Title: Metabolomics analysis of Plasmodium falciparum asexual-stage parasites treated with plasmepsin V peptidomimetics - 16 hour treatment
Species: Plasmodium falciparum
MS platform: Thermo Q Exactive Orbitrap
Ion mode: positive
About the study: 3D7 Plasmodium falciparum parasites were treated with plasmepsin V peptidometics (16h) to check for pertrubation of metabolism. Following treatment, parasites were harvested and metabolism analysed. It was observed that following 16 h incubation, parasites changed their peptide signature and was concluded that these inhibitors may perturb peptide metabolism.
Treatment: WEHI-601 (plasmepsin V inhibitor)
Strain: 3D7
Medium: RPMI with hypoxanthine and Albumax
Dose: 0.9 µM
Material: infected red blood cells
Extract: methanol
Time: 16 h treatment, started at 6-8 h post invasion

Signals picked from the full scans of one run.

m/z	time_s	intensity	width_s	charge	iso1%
801.310	560	5.9e4	10	-	-
413.859	561	1.6e5	25	-	-
1273.702	561	4.5e4	9	-	-
790.821	561	3.9e4	7	-	-
1053.758	561	3.8e4	11	-	-
114.066	562	2.3e5	12	-	-
979.765	562	8.1e4	14	-	-
1262.710	562	5.3e4	8	-	-
698.791	562	4.4e4	10	-	-
1114.755	563	7.3e4	14	-	-
329.005	563	6.1e4	13	-	-
770.309	563	3.7e4	10	-	-
350.267	564	5.5e4	9	-	-
227.152	564	5.3e4	21	-	-
928.754	564	5.2e4	5	-	-
1147.729	564	4.8e4	8	-	-
196.105	564	4.4e4	10	-	-
638.156	564	4.0e4	12	-	-
340.338	564	3.6e4	9	-	-
212.134	564	3.5e4	11	-	-
601.847	565	1.5e5	22	-	-
302.564	565	6.7e4	10	-	-
790.321	565	5.3e4	10	-	-
517.864	565	4.9e4	7	-	-
678.151	565	4.4e4	13	-	-
658.773	566	9.4e4	110	-	-
158.117	566	9.2e4	11	-	-
916.292	566	3.9e4	6	-	-
1004.096	566	3.5e4	8	-	-
831.810	567	1.5e5	113	-	-
340.302	567	7.5e4	13	-	-
327.008	567	5.5e4	29	-	-
124.087	567	4.9e4	20	-	-
969.776	567	4.1e4	11	-	-
801.311	567	3.9e4	5	-	-
272.233	567	3.6e4	6	-	-
212.061	567	3.4e4	13	-	-
621.855	568	1.6e5	113	-	-
192.123	568	1.1e5	16	-	-
990.754	568	7.2e4	25	-	-
173.080	568	6.5e4	15	-	-
258.279	568	5.5e4	10	-	-
592.830	568	5.4e4	7	-	-
696.818	568	5.3e4	20	-	-
1189.723	568	4.9e4	7	-	-
162.076	568	4.6e4	9	-	-
114.055	568	4.1e4	11	-	-
183.065	568	3.5e4	16	-	-
343.197	569	8.8e4	16	-	-
235.688	569	8.5e4	21	-	-
387.248	569	3.9e4	14	-	-
885.291	569	3.4e4	7	-	-
111.044	569	3.4e4	13	-	-
142.086	569	3.3e4	20	-	-
225.098	570	1.3e5	16	-	-
200.128	570	5.9e4	11	-	-
675.337	570	4.3e4	11	-	-
453.892	570	3.5e4	12	-	-
1010.766	571	1.3e5	61	-	-
592.800	571	6.4e4	33	-	-
1011.266	571	4.6e4	12	-	-
177.091	572	6.5e4	11	-	-
203.103	572	5.8e4	7	-	-
435.855	572	5.4e4	18	-	-
619.184	572	4.6e4	9	-	-
669.436	572	4.6e4	13	-	-
257.150	572	4.4e4	6	-	-
294.206	572	4.3e4	6	-	-
226.180	572	4.2e4	10	-	-
231.134	572	3.9e4	10	-	-
212.087	573	1.2e5	10	-	-
100.112	573	9.4e4	11	-	-
340.225	573	9.0e4	84	-	-
219.097	573	7.2e4	12	-	-
612.836	573	6.7e4	10	-	-
130.966	573	6.6e4	13	-	-
528.854	573	4.6e4	36	-	-
453.277	574	7.4e4	86	-	-
413.790	574	7.2e4	9	-	-
664.346	574	3.8e4	8	-	-
633.850	574	3.7e4	11	-	-
212.128	574	5.2e4	10	-	-
1158.718	574	4.0e4	6	-	-
581.836	574	3.7e4	29	-	-
223.096	575	1.7e5	158	-	-
843.802	575	4.8e4	15	-	-
1032.753	575	4.4e4	5	-	-
213.178	575	4.1e4	6	-	-
186.124	576	9.7e4	90	-	-
347.124	576	8.6e4	11	-	-
148.039	576	5.6e4	9	-	-
174.076	576	5.5e4	10	-	-
350.267	576	4.8e4	17	-	-
195.065	576	4.4e4	6	-	-
148.060	576	3.9e4	8	-	-
676.207	577	2.9e5	79	1	45
221.059	577	1.4e5	34	-	-
251.164	577	8.3e4	15	-	-
506.873	577	5.8e4	7	-	-
185.042	577	5.7e4	13	-	-
188.032	577	5.6e4	11	-	-
212.068	577	5.5e4	6	-	-
151.032	577	5.1e4	9	-	-
88.075	577	4.7e4	6	-	-
340.203	577	4.6e4	7	-	-
188.068	578	2.5e5	16	-	-
235.080	578	1.1e5	30	-	-
360.255	578	4.4e4	14	-	-
100.112	579	1.2e5	22	-	-
236.073	579	7.8e4	26	-	-
418.201	580	1.1e5	11	-	-
393.311	580	5.1e4	6	-	-
250.042	581	9.3e4	13	-	-
121.084	581	6.5e4	10	-	-
150.026	581	4.7e4	21	-	-
343.306	582	1.1e5	35	-	-
316.014	583	5.7e4	9	-	-
462.348	584	9.5e4	14	-	-
278.096	584	5.1e4	9	-	-
215.094	584	4.3e4	29	-	-
161.096	585	1.2e5	19	-	-
212.078	585	9.6e4	5	-	-
137.003	585	6.9e4	4	-	-
404.184	585	3.2e4	11	-	-
210.050	586	7.6e4	17	-	-
177.091	586	7.3e4	9	-	-
466.844	586	7.1e4	9	-	-
615.182	587	8.0e4	27	-	-
88.075	588	5.2e4	11	-	-
200.121	588	5.0e4	10	-	-
137.006	589	1.4e5	12	-	-
685.829	589	1.2e5	9	-	-
171.149	589	9.9e4	12	-	-
599.400	589	9.5e4	5	-	-
173.128	589	4.0e4	12	-	-
162.022	590	1.5e5	14	-	-
752.212	590	1.0e5	8	-	-
222.112	590	7.7e4	5	-	-
304.247	590	7.7e4	12	-	-
452.359	590	7.6e4	8	-	-
168.076	590	7.4e4	12	-	-
172.116	590	7.1e4	11	-	-
340.191	590	5.7e4	15	-	-
212.061	590	5.5e4	15	-	-
261.102	590	4.1e4	14	-	-
679.449	590	4.1e4	16	-	-
137.066	591	3.1e5	11	-	-
137.022	591	1.1e5	7	-	-
138.054	591	4.1e4	9	-	-
137.001	592	1.9e5	8	-	-
110.035	592	9.7e4	8	-	-
200.054	592	7.2e4	9	-	-
470.921	592	5.1e4	5	-	-
751.893	592	3.4e4	7	-	-
727.819	593	8.9e4	6	-	-
159.014	593	8.8e4	4	-	-
88.076	593	8.5e4	5	-	-
250.188	593	7.2e4	14	-	-
202.992	593	1.9e5	12	-	-
166.050	594	3.0e5	59	-	-
263.168	594	2.1e5	13	-	-
177.127	594	1.8e5	25	-	-
239.146	594	1.4e5	7	-	-
194.084	594	1.4e5	7	-	-
175.001	594	1.2e5	14	-	-
197.078	594	9.2e4	11	-	-
342.264	594	9.1e4	8	-	-
199.169	594	8.9e4	5	-	-
753.216	594	8.3e4	8	-	-
370.114	594	4.3e4	8	-	-
236.150	594	4.0e4	9	-	-
930.847	594	3.6e4	4	-	-
160.024	595	1.7e5	16	-	-
268.140	595	1.3e5	9	-	-
200.128	595	9.0e4	13	-	-
329.182	595	6.7e4	14	-	-
383.137	597	1.7e5	16	-	-
137.031	598	1.7e5	5	-	-
398.128	598	8.4e4	8	-	-
327.007	598	3.5e4	14	-	-
279.158	599	2.0e5	152	-	-
663.846	599	9.3e4	14	-	-
615.182	599	8.1e4	17	-	-
877.867	600	3.7e4	8	-	-
113.107	601	5.4e4	8	-	-
614.180	603	2.1e5	64	-	-
343.306	603	9.7e4	9	-	-
179.106	604	2.2e5	7	-	-
751.894	604	9.1e4	17	-	-
329.004	604	4.2e4	9	-	-
257.099	604	4.1e4	8	-	-
762.885	604	3.8e4	11	-	-
106.086	604	3.6e4	9	-	-
552.811	605	6.5e4	9	-	-
381.121	605	4.3e4	9	-	-
720.895	606	7.7e4	5	-	-
804.878	606	4.2e4	12	-	-
930.848	606	3.6e4	9	-	-
218.110	606	3.5e4	10	-	-
226.180	606	3.4e4	9	-	-
